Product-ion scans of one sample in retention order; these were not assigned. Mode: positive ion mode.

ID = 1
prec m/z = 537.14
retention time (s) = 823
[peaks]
* 509.060 | 999
* 519.088 | 613
* 451.655 | 322
* 423.861 | 277
* 509.834 | 189
* 407.833 | 186
* 493.048 | 141
* 453.090 | 111
* 503.170 | 110
* 222.827 | 103
* 227.112 | 97
* 440.810 | 72
* 470.137 | 62
* 388.017 | 53
* 502.111 | 50
* 309.701 | 49
* 518.163 | 48
* 305.669 | 42
* 491.994 | 41
* 493.930 | 38
* 337.765 | 23
* 475.545 | 22

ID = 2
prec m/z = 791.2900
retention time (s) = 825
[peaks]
* 678.090 | 999
* 679.147 | 612
* 634.017 | 494
* 635.038 | 402
* 591.181 | 106
* 574.041 | 100
* 661.179 | 95
* 484.940 | 86
* 635.693 | 79
* 677.356 | 73
* 492.162 | 66
* 360.996 | 61
* 772.991 | 61
* 585.098 | 59
* 660.153 | 56
* 515.363 | 46
* 745.191 | 40
* 574.860 | 39
* 733.086 | 36
* 387.840 | 34
* 480.868 | 32
* 457.943 | 25
* 707.807 | 22
* 404.794 | 22
* 756.223 | 20

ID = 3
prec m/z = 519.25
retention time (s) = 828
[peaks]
* 491.033 | 999
* 435.944 | 639
* 404.948 | 557
* 501.036 | 521
* 433.980 | 409
* 447.913 | 284
* 336.878 | 222
* 364.886 | 215
* 475.015 | 126
* 407.964 | 123
* 222.935 | 117
* 474.079 | 97
* 462.008 | 96
* 308.971 | 91
* 492.089 | 91
* 501.987 | 84
* 250.843 | 82
* 333.887 | 67
* 475.996 | 63
* 420.024 | 57
* 197.821 | 55
* 490.164 | 41
* 381.879 | 39
* 488.990 | 38
* 436.984 | 35
* 430.008 | 31
* 393.846 | 31
* 473.090 | 29
* 351.059 | 29
* 406.009 | 29
* 376.983 | 29
* 280.040 | 28
* 391.764 | 25
* 404.039 | 25
* 252.132 | 24
* 459.873 | 24

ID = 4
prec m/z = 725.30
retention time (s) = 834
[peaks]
* 612.000 | 999
* 568.084 | 636
* 707.107 | 358
* 593.964 | 214
* 612.994 | 149
* 550.068 | 143
* 569.053 | 100
* 492.168 | 54
* 406.856 | 48
* 520.070 | 46
* 708.165 | 43
* 595.064 | 35
* 518.158 | 25

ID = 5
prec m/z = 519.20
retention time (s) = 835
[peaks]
* 433.925 | 999
* 491.021 | 564
* 475.087 | 474
* 432.966 | 299
* 408.002 | 295
* 404.978 | 219
* 501.081 | 172
* 336.850 | 137
* 435.978 | 132
* 406.875 | 115
* 435.067 | 111
* 406.033 | 89
* 489.310 | 82
* 491.779 | 79
* 222.865 | 59
* 350.816 | 57
* 377.708 | 53
* 409.031 | 50
* 364.848 | 49
* 308.899 | 49
* 389.888 | 48
* 363.746 | 48
* 431.656 | 48
* 421.771 | 47
* 334.001 | 46
* 378.988 | 44
* 489.995 | 44
* 351.948 | 43
* 502.123 | 40
* 500.208 | 39
* 476.169 | 34
* 448.164 | 32
* 348.018 | 32
* 261.916 | 31
* 465.013 | 30
* 209.059 | 28

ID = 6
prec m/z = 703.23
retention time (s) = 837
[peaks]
* 685.119 | 999
* 701.679 | 109
* 657.294 | 93
* 565.003 | 62
* 519.063 | 47
* 659.380 | 32
* 506.262 | 31
* 562.897 | 21

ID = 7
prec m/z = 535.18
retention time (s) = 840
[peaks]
* 517.080 | 999
* 449.943 | 305
* 424.058 | 178
* 518.076 | 132
* 507.046 | 79
* 491.032 | 77
* 268.945 | 64
* 461.068 | 61
* 490.058 | 51
* 501.082 | 46
* 406.010 | 40
* 422.036 | 32
* 432.081 | 27
* 464.108 | 26
* 451.078 | 25
* 225.011 | 23
* 462.106 | 22

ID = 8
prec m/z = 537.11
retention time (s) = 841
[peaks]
* 518.117 | 999
* 519.141 | 418
* 450.974 | 283
* 425.048 | 120
* 492.065 | 119
* 451.973 | 96
* 508.079 | 89
* 491.073 | 69
* 509.058 | 58
* 449.973 | 57
* 462.074 | 51
* 268.941 | 46
* 426.011 | 45
* 493.017 | 39
* 502.068 | 34
* 224.963 | 30
* 424.015 | 30
* 269.937 | 28
* 462.975 | 26
* 407.154 | 24
* 433.021 | 21
* 447.162 | 21

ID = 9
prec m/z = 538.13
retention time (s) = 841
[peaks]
* 519.064 | 999
* 451.973 | 325
* 520.100 | 282
* 426.013 | 158
* 493.061 | 88
* 509.036 | 76
* 463.088 | 63
* 452.979 | 58
* 492.084 | 52
* 424.062 | 38
* 268.920 | 35
* 450.915 | 35
* 509.982 | 31
* 270.869 | 30
* 503.139 | 29
* 407.986 | 26
* 434.024 | 26
* 464.157 | 21
* 427.032 | 21

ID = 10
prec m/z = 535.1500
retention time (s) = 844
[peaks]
* 517.062 | 999
* 449.953 | 313
* 424.029 | 124
* 518.101 | 117
* 491.031 | 110
* 507.055 | 88
* 268.917 | 73
* 461.043 | 41
* 406.011 | 39
* 501.074 | 38
* 490.069 | 35
* 431.990 | 31
* 422.000 | 27
* 224.917 | 25
* 433.064 | 22
* 508.058 | 21

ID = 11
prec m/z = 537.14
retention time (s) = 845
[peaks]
* 518.097 | 999
* 519.099 | 459
* 450.991 | 296
* 452.031 | 150
* 425.025 | 132
* 492.052 | 98
* 508.048 | 88
* 491.059 | 61
* 268.952 | 58
* 450.010 | 58
* 426.010 | 56
* 509.060 | 45
* 462.117 | 43
* 424.071 | 43
* 493.050 | 42
* 433.020 | 42
* 502.108 | 42
* 463.076 | 32
* 269.997 | 30
* 423.290 | 29
* 224.924 | 27
* 464.964 | 25
* 407.107 | 24

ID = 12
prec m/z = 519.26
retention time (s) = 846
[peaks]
* 490.998 | 999
* 435.960 | 738
* 501.021 | 672
* 404.998 | 552
* 434.023 | 514
* 408.118 | 321
* 336.891 | 315
* 364.865 | 247
* 447.916 | 229
* 222.835 | 221
* 433.216 | 212
* 476.004 | 200
* 492.117 | 179
* 437.102 | 172
* 475.013 | 163
* 502.028 | 144
* 474.138 | 137
* 434.974 | 110
* 461.760 | 102
* 333.846 | 95
* 457.508 | 92
* 405.940 | 92
* 365.967 | 86
* 473.318 | 82
* 407.393 | 80
* 430.051 | 56
* 394.022 | 53
* 490.242 | 52
* 363.898 | 50
* 476.983 | 49
* 456.130 | 43
* 463.062 | 43
* 352.999 | 39
* 459.948 | 39
* 431.951 | 37
* 349.293 | 35

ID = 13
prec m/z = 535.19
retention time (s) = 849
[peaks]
* 517.086 | 999
* 449.950 | 345
* 424.007 | 148
* 518.081 | 125
* 491.020 | 115
* 507.091 | 83
* 461.032 | 59
* 268.962 | 50
* 489.999 | 50
* 406.028 | 36
* 450.983 | 31
* 224.958 | 31
* 501.094 | 30
* 421.947 | 30
* 432.052 | 26
* 461.984 | 23
* 464.021 | 21

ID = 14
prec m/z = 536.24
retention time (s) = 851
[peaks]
* 517.100 | 999
* 518.099 | 328
* 449.974 | 319
* 424.038 | 178
* 507.045 | 106
* 491.065 | 97
* 268.908 | 90
* 450.954 | 75
* 461.089 | 63
* 490.034 | 58
* 492.010 | 46
* 508.041 | 46
* 519.121 | 43
* 501.100 | 33
* 421.951 | 27
* 224.935 | 25
* 390.100 | 25
* 424.989 | 24
* 406.026 | 21
* 378.121 | 21

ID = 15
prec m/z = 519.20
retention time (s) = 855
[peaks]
* 501.049 | 999
* 408.028 | 865
* 475.992 | 657
* 475.008 | 314
* 433.982 | 281
* 435.950 | 256
* 491.000 | 229
* 365.009 | 200
* 294.994 | 155
* 391.080 | 115
* 381.984 | 110
* 473.989 | 93
* 485.092 | 88
* 250.930 | 85
* 223.993 | 66
* 223.049 | 64
* 447.990 | 63
* 502.143 | 56
* 416.112 | 55
* 251.841 | 53
* 473.050 | 52
* 445.044 | 47
* 407.089 | 41
* 489.988 | 38
* 391.971 | 35
* 434.988 | 34
* 405.992 | 34
* 338.078 | 32
* 500.027 | 31
* 224.965 | 31
* 197.859 | 29
* 418.886 | 28
* 166.947 | 27
* 458.068 | 27
* 461.910 | 27
* 432.015 | 26

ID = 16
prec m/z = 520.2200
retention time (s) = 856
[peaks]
* 501.074 | 999
* 408.028 | 790
* 475.971 | 779
* 502.076 | 320
* 435.960 | 319
* 475.024 | 292
* 491.017 | 283
* 434.018 | 279
* 409.028 | 197
* 476.959 | 195
* 364.994 | 189
* 391.023 | 152
* 294.998 | 144
* 448.000 | 101
* 485.136 | 100
* 492.068 | 72
* 381.950 | 64
* 437.042 | 63
* 224.943 | 58
* 474.065 | 58
* 445.052 | 52
* 252.915 | 50
* 435.020 | 46
* 416.104 | 43
* 366.005 | 37
* 392.055 | 36
* 407.366 | 34
* 431.906 | 32
* 250.938 | 31
* 336.121 | 29
* 199.935 | 28
* 338.060 | 28
* 418.947 | 27
* 472.924 | 27
* 417.042 | 24
* 458.049 | 23

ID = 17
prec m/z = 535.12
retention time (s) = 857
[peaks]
* 517.084 | 999
* 449.914 | 294
* 506.992 | 264
* 423.946 | 152
* 491.055 | 74
* 490.043 | 57
* 518.042 | 50
* 406.001 | 47
* 461.020 | 42
* 500.923 | 42
* 268.948 | 38
* 224.919 | 37
* 404.882 | 25
* 446.155 | 21
* 416.111 | 21

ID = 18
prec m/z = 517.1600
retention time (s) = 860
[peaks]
* 222.889 | 999
* 250.751 | 500
* 197.897 | 401
* 405.945 | 399
* 499.045 | 387
* 488.955 | 304
* 433.889 | 290
* 472.877 | 250
* 431.954 | 173
* 445.927 | 120
* 362.936 | 118
* 350.990 | 114
* 196.938 | 83
* 307.767 | 69
* 166.928 | 56
* 276.859 | 50
* 223.902 | 50
* 404.848 | 47
* 388.861 | 44
* 459.844 | 35
* 266.854 | 31
* 179.967 | 24
* 333.283 | 23
* 222.071 | 22
* 500.035 | 21
* 433.251 | 20

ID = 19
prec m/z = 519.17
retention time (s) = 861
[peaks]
* 501.041 | 999
* 407.983 | 863
* 475.935 | 575
* 222.896 | 509
* 223.876 | 466
* 435.951 | 443
* 250.901 | 370
* 433.944 | 357
* 490.984 | 327
* 197.927 | 311
* 500.012 | 284
* 251.857 | 262
* 473.978 | 236
* 489.985 | 229
* 406.992 | 228
* 434.847 | 210
* 474.984 | 210
* 432.968 | 185
* 224.880 | 184
* 198.880 | 147
* 364.920 | 144
* 390.992 | 123
* 405.993 | 117
* 447.997 | 107
* 351.961 | 106
* 294.948 | 96
* 446.880 | 94
* 364.072 | 87
* 431.930 | 80
* 308.759 | 68
* 381.962 | 65
* 473.199 | 65
* 197.029 | 62
* 485.007 | 60
* 461.834 | 58
* 446.046 | 55

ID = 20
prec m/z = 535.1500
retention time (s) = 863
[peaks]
* 517.069 | 999
* 449.857 | 389
* 518.074 | 188
* 507.004 | 126
* 423.946 | 125
* 491.019 | 98
* 461.025 | 66
* 450.891 | 64
* 500.909 | 52
* 490.090 | 51
* 268.841 | 48
* 422.043 | 34
* 489.073 | 24
* 431.939 | 22
* 354.057 | 21
* 508.128 | 21
* 491.913 | 20
* 390.027 | 20

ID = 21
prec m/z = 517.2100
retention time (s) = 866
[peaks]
* 222.886 | 999
* 250.731 | 699
* 405.963 | 450
* 498.957 | 420
* 197.847 | 380
* 433.850 | 317
* 488.968 | 306
* 472.918 | 277
* 431.881 | 206
* 445.907 | 138
* 196.950 | 125
* 223.912 | 100
* 307.870 | 83
* 388.724 | 75
* 499.901 | 74
* 471.948 | 60
* 276.924 | 51
* 473.865 | 48
* 306.984 | 45
* 407.195 | 43
* 222.267 | 42
* 350.997 | 40
* 379.739 | 40
* 351.893 | 39
* 261.905 | 39
* 332.824 | 39
* 333.937 | 38
* 362.970 | 38
* 405.097 | 37
* 363.853 | 37
* 209.799 | 35
* 251.836 | 29
* 166.890 | 29
* 364.852 | 25
* 350.346 | 24
* 305.780 | 23

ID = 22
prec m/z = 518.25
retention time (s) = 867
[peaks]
* 222.856 | 999
* 433.928 | 566
* 250.869 | 533
* 501.063 | 472
* 475.978 | 457
* 197.829 | 373
* 405.867 | 357
* 472.889 | 332
* 489.036 | 297
* 499.043 | 284
* 489.910 | 278
* 490.961 | 256
* 407.921 | 252
* 432.026 | 240
* 435.844 | 233
* 251.762 | 224
* 350.975 | 191
* 406.847 | 185
* 223.848 | 169
* 434.948 | 160
* 446.054 | 139
* 499.836 | 127
* 404.916 | 124
* 276.817 | 117
* 166.813 | 112
* 196.992 | 111
* 352.122 | 101
* 473.787 | 89
* 447.928 | 78
* 390.828 | 73
* 250.208 | 69
* 198.901 | 68
* 252.816 | 68
* 362.854 | 65
* 485.090 | 65
* 224.904 | 62

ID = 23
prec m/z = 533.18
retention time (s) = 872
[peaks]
* 264.929 | 999
* 515.010 | 613
* 196.896 | 528
* 488.918 | 416
* 197.903 | 395
* 292.860 | 217
* 504.980 | 171
* 421.934 | 168
* 447.935 | 145
* 336.978 | 136
* 516.060 | 103
* 487.962 | 90
* 489.895 | 53
* 265.930 | 50
* 376.030 | 49
* 419.926 | 48
* 264.324 | 44
* 180.015 | 36
* 349.953 | 25
* 223.953 | 23
* 449.798 | 22
* 464.943 | 22
* 401.928 | 21

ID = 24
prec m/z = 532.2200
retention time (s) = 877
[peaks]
* 264.865 | 999
* 196.856 | 393
* 515.003 | 393
* 488.805 | 321
* 197.901 | 217
* 447.910 | 208
* 421.821 | 192
* 292.925 | 170
* 336.970 | 158
* 352.842 | 151
* 504.889 | 65
* 419.827 | 52
* 513.685 | 45
* 470.909 | 39
* 464.898 | 34
* 496.691 | 32
* 459.752 | 28
* 393.775 | 28
* 349.888 | 28
* 392.660 | 26
* 363.096 | 24
* 231.043 | 24

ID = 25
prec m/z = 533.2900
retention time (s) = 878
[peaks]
* 264.893 | 999
* 515.093 | 513
* 196.926 | 410
* 197.920 | 363
* 488.907 | 313
* 421.870 | 240
* 515.925 | 175
* 504.972 | 167
* 336.958 | 166
* 488.084 | 78
* 447.918 | 74
* 489.803 | 71
* 265.889 | 48
* 422.873 | 47
* 292.778 | 47
* 393.725 | 46
* 460.160 | 36
* 179.934 | 32
* 353.918 | 31
* 351.918 | 29
* 320.134 | 23
* 314.024 | 22
* 376.089 | 22

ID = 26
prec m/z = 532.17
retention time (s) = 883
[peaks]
* 264.867 | 999
* 515.085 | 524
* 196.849 | 310
* 197.912 | 179
* 488.938 | 146
* 516.094 | 125
* 336.952 | 117
* 488.092 | 100
* 514.444 | 88
* 179.863 | 80
* 352.032 | 80
* 414.257 | 62
* 421.965 | 59
* 504.993 | 56
* 448.120 | 48
* 246.892 | 47
* 375.879 | 37
* 422.936 | 28

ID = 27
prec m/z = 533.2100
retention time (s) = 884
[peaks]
* 264.867 | 999
* 196.838 | 492
* 514.898 | 215
* 488.585 | 214
* 180.086 | 204
* 197.807 | 175
* 354.130 | 145
* 360.826 | 141
* 447.892 | 133
* 461.927 | 100
* 321.807 | 93
* 422.015 | 86
* 464.688 | 77
* 336.790 | 49
* 505.189 | 43
* 472.004 | 40

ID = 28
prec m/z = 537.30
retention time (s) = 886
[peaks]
* 518.132 | 999
* 519.191 | 470
* 508.910 | 246
* 425.008 | 168
* 451.073 | 160
* 520.057 | 132
* 269.146 | 108
* 492.030 | 105
* 463.074 | 87
* 507.969 | 87
* 270.124 | 80
* 424.224 | 79
* 449.913 | 76
* 452.002 | 73
* 492.896 | 63
* 405.024 | 61
* 406.088 | 56
* 491.152 | 51
* 426.248 | 48
* 339.351 | 41
* 464.198 | 39
* 355.701 | 39
* 500.975 | 39
* 392.033 | 37
* 461.053 | 35
* 390.885 | 33
* 295.043 | 29
* 199.942 | 29
* 462.071 | 28
* 406.794 | 28
* 337.238 | 26
* 475.801 | 26
* 360.183 | 22
* 433.450 | 22
* 225.895 | 21
* 259.231 | 21

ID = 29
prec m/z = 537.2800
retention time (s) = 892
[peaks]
* 518.104 | 999
* 519.092 | 431
* 450.777 | 253
* 507.959 | 186
* 451.777 | 168
* 520.089 | 151
* 425.032 | 146
* 491.898 | 146
* 462.472 | 113
* 448.048 | 87
* 467.883 | 69
* 269.807 | 68
* 354.935 | 52
* 433.687 | 52
* 510.096 | 51
* 489.837 | 45
* 271.285 | 45
* 422.983 | 43
* 501.135 | 43
* 243.970 | 43
* 491.294 | 42
* 251.762 | 41
* 492.845 | 38
* 296.036 | 35
* 226.895 | 30
* 465.888 | 29
* 294.232 | 28
* 328.754 | 27
* 423.958 | 27
* 449.439 | 26
* 379.927 | 25
* 391.071 | 21
* 406.157 | 20

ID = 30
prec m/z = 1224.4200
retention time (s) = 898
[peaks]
* 624.211 | 999
* 623.160 | 951
* 946.020 | 45
* 1073.212 | 43

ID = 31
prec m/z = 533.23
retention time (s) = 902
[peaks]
* 264.891 | 999
* 197.872 | 718
* 196.842 | 670
* 515.095 | 650
* 292.766 | 313
* 488.877 | 269
* 516.168 | 208
* 489.767 | 137
* 419.946 | 112
* 448.901 | 102
* 504.723 | 85
* 337.093 | 75
* 422.011 | 63
* 496.461 | 54
* 358.904 | 53
* 179.929 | 48
* 265.879 | 44
* 462.072 | 43
* 303.941 | 39
* 349.391 | 36
* 223.890 | 34
* 394.321 | 34
* 460.080 | 33
* 447.830 | 33
* 347.936 | 29
* 432.026 | 27
* 241.788 | 26
* 354.860 | 22
* 181.106 | 22
* 301.912 | 21
* 472.263 | 20

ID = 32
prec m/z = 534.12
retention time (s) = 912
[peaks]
* 517.058 | 999
* 423.976 | 158
* 449.810 | 148
* 490.985 | 121
* 421.874 | 59
* 489.973 | 50
* 507.168 | 41
* 354.330 | 41
* 264.804 | 39
* 461.002 | 31
* 451.998 | 31
* 226.082 | 27
* 405.943 | 23
* 268.959 | 22
* 390.150 | 21

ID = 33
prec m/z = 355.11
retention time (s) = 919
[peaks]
* 173.222 | 999
* 331.233 | 667
* 263.325 | 666
* 335.762 | 595
* 174.066 | 442
* 283.813 | 261

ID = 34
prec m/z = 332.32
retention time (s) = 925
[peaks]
* 240.149 | 999

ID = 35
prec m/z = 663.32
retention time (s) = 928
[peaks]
* 592.023 | 999
* 548.115 | 369
* 592.988 | 62
* 645.104 | 61
* 502.026 | 24
* 549.092 | 22

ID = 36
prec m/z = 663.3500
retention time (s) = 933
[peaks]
* 592.040 | 999
* 548.094 | 383
* 593.043 | 99
* 645.119 | 49
* 591.262 | 41
* 549.080 | 23
* 574.162 | 22

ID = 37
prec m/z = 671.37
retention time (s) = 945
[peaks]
* 514.078 | 999
* 557.976 | 927
* 517.968 | 910
* 558.940 | 511
* 515.013 | 190
* 587.967 | 153
* 518.980 | 135
* 589.136 | 125
* 432.137 | 92
* 556.979 | 79
* 644.253 | 73
* 404.212 | 67
* 654.014 | 62
* 474.991 | 46
* 492.197 | 43
* 530.306 | 42
* 404.956 | 41
* 324.134 | 40
* 625.181 | 35
* 592.936 | 32
* 611.504 | 23

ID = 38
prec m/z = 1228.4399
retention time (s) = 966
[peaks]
* 626.092 | 999
* 625.272 | 848
* 829.203 | 101
* 649.992 | 74

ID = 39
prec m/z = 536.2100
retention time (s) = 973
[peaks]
* 517.169 | 999
* 518.285 | 478
* 424.083 | 467
* 489.059 | 314
* 268.858 | 246
* 449.935 | 187
* 404.989 | 171
* 451.940 | 162
* 334.934 | 118
* 433.141 | 115
* 506.907 | 78
* 474.922 | 72
* 508.034 | 56
* 383.064 | 55
* 450.957 | 55
* 431.858 | 51

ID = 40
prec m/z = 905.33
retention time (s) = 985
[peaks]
* 813.172 | 999
* 814.081 | 629
* 715.118 | 344
* 714.102 | 269
* 638.981 | 231
* 759.071 | 189
* 611.895 | 158
* 626.986 | 149
* 812.532 | 149
* 638.175 | 118
* 757.974 | 103
* 847.463 | 92
* 862.169 | 86
* 569.956 | 86
* 544.989 | 78
* 516.673 | 76
* 696.054 | 68
* 620.021 | 68
* 872.118 | 62
* 887.265 | 55
* 837.744 | 51
* 781.972 | 50
* 785.609 | 49
* 419.068 | 49
* 710.832 | 49
* 423.064 | 48
* 795.223 | 48
* 666.145 | 46
* 661.033 | 45
* 744.609 | 44
* 741.363 | 43
* 623.810 | 42
* 769.303 | 40
* 799.977 | 40
* 393.318 | 40
* 572.145 | 35

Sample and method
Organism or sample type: Microcystis aeruginosa
Acquired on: LCQ Classic
Study: Microcystis aeruginosa
